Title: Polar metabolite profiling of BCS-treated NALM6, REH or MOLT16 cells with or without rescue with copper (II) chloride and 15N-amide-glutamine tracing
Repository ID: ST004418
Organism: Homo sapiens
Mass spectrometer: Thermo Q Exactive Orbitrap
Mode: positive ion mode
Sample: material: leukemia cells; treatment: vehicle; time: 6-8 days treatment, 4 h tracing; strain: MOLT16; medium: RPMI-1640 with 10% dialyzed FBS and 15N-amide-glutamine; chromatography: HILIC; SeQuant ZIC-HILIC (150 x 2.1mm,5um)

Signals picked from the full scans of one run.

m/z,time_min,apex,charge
598.000,10.81,7.5e5,1
430.108,10.81,6.6e5,1
447.067,10.81,4.2e5,-
474.099,10.81,1.6e5,-
325.063,10.81,1.1e5,-
302.242,10.81,8.9e4,-
294.128,10.81,8.0e4,-
385.027,10.84,4.6e5,1
360.054,10.84,3.2e5,-
289.066,10.84,2.7e5,-
279.081,10.84,1.8e5,-
392.128,10.84,1.7e5,-
324.058,10.84,1.6e5,-
466.131,10.84,1.1e5,-
481.130,10.84,9.6e4,-
602.956,10.84,9.4e4,-
311.050,10.84,9.2e4,-
337.134,10.84,8.7e4,-
358.075,10.84,8.2e4,-
518.134,10.84,6.8e4,-
391.035,10.86,1.5e5,-
150.998,10.86,1.3e5,-
158.165,10.86,1.2e5,-
89.071,10.86,8.0e4,-
104.107,10.89,4.4e5,-
277.054,10.89,1.4e5,-
205.082,10.89,1.2e5,-
280.113,10.89,7.1e4,-
362.068,10.91,6.6e5,-
318.092,10.91,5.5e5,-
484.129,10.91,4.9e5,-
476.115,10.91,1.4e5,-
716.120,10.91,1.3e5,-
273.036,10.91,1.3e5,-
467.100,10.91,1.2e5,-
505.058,10.91,9.8e4,-
299.036,10.91,9.0e4,-
322.112,10.91,8.8e4,-
333.093,10.94,1.9e5,-
376.133,10.94,1.6e5,-
